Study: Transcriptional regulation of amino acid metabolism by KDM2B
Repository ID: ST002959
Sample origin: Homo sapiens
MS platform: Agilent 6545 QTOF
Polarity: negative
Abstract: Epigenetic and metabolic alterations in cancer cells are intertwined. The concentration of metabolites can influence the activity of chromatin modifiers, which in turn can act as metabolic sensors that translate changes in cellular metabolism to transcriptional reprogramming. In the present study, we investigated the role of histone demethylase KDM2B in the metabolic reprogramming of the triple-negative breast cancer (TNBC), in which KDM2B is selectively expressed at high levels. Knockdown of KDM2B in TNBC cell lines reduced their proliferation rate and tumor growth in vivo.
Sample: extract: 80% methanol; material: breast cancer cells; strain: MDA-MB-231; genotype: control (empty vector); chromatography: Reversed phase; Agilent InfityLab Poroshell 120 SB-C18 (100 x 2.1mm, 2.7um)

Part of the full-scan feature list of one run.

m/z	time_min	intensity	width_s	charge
206.0817	8.15	9.6e4	4	-
525.1659	8.15	8.7e4	4	1
223.0192	8.16	1.1e5	77	-
236.0929	8.16	1.0e5	5	-
236.9986	8.16	3.7e4	88	-
373.1509	8.17	3.9e4	6	1
340.2246	8.18	4.6e4	5	1
473.2263	8.19	2.3e5	4	1
479.1971	8.19	5.9e4	5	1
247.1183	8.20	1.6e5	9	-
138.0186	8.21	3.5e5	6	1
527.2152	8.21	3.0e5	4	1
805.8349	8.21	9.4e4	3	2
791.9074	8.21	4.1e4	4	2
449.2407	8.22	3.5e5	4	1
271.1186	8.22	4.7e4	133	-
346.1812	8.25	9.4e4	4	-
521.2102	8.26	8.1e4	4	1
257.0057	8.26	5.2e4	23	-
335.1616	8.27	7.1e4	4	1
230.1029	8.27	9.2e4	9	-
311.1400	8.29	3.5e5	4	1
199.0970	8.29	1.3e5	19	1
714.4063	8.29	4.0e4	5	1
362.2089	8.30	2.0e5	4	1
164.0344	8.30	7.0e4	4	-
323.0703	8.31	7.6e4	25	1
316.1671	8.31	6.8e4	4	-
809.3990	8.31	4.5e4	4	2
275.0576	8.32	9.9e4	40	-
569.2810	8.34	1.9e5	4	2
203.0204	8.35	1.3e5	9	-
144.0444	8.35	5.8e4	4	-
223.0240	8.36	2.2e5	4	1
165.0180	8.36	1.1e5	2	-
264.0367	8.36	5.8e4	154	-
610.3210	8.37	3.9e4	5	1
174.0232	8.41	1.0e5	93	-
1007.0786	8.41	4.2e4	5	2
321.0568	8.41	3.9e4	42	-
273.1346	8.43	9.7e4	25	-
909.9374	8.43	5.1e4	4	2
303.0567	8.43	3.6e4	6	-
400.1186	8.43	1.2e5	4	1
342.2395	8.43	7.0e4	4	1
257.1031	8.44	1.3e5	12	-
371.0592	8.45	9.3e4	5	1
780.8890	8.45	8.0e4	4	2
238.0848	8.46	3.8e4	4	-
270.0960	8.47	4.1e4	4	-
264.0876	8.51	2.6e5	7	-
776.8138	8.51	4.7e4	4	2
458.1069	8.52	1.5e5	4	1
321.0184	8.52	4.4e4	15	-
603.3629	8.52	3.7e4	4	1
393.1920	8.54	7.2e4	4	1
210.9990	8.55	6.5e4	176	-
371.2300	8.55	4.5e4	4	-
330.2034	8.56	5.0e4	4	-
257.0055	8.58	5.5e4	8	-
536.2925	8.60	4.1e4	4	1
852.4500	8.60	3.8e4	4	2
359.1714	8.60	5.0e4	12	-
321.0568	8.60	4.4e4	6	-
392.1826	8.61	8.0e4	4	-
157.0861	8.61	5.5e4	7	-
527.2524	8.62	9.6e4	4	1
387.2028	8.62	4.3e4	12	-
792.8770	8.66	1.5e5	4	2
143.0701	8.67	7.6e4	10	-
358.1986	8.67	5.7e4	5	-
384.1693	8.67	4.2e4	4	-
127.0752	8.68	2.6e5	4	-
347.1347	8.68	1.4e5	4	-
403.5561	8.68	4.6e4	85	-
201.0220	8.69	6.6e4	6	-
244.9850	8.70	1.6e5	133	-
350.0523	8.70	3.7e4	53	-
342.2396	8.71	2.9e5	4	1
269.0054	8.71	5.4e4	141	-
355.0652	8.71	1.3e5	5	1
407.2070	8.71	1.1e5	4	1
314.2091	8.71	8.6e4	4	-
439.2172	8.71	3.7e4	4	-
223.0192	8.73	1.2e5	125	-
658.7862	8.73	7.7e4	4	2
759.1818	8.74	2.1e5	5	1
379.0868	8.74	1.3e5	4	2
700.3008	8.74	5.0e4	5	1
267.0514	8.76	1.7e5	4	1
1001.5011	8.76	3.7e4	4	2
497.2415	8.77	8.8e4	4	1
330.2034	8.77	7.1e4	4	-
197.0813	8.77	4.5e4	12	-
479.1604	8.78	4.0e4	4	1
378.2042	8.78	3.9e4	5	-
347.1346	8.79	2.2e5	4	1
986.9672	8.79	1.4e5	4	2
257.1031	8.79	1.3e5	14	1
98.9476	8.80	3.8e4	18	-
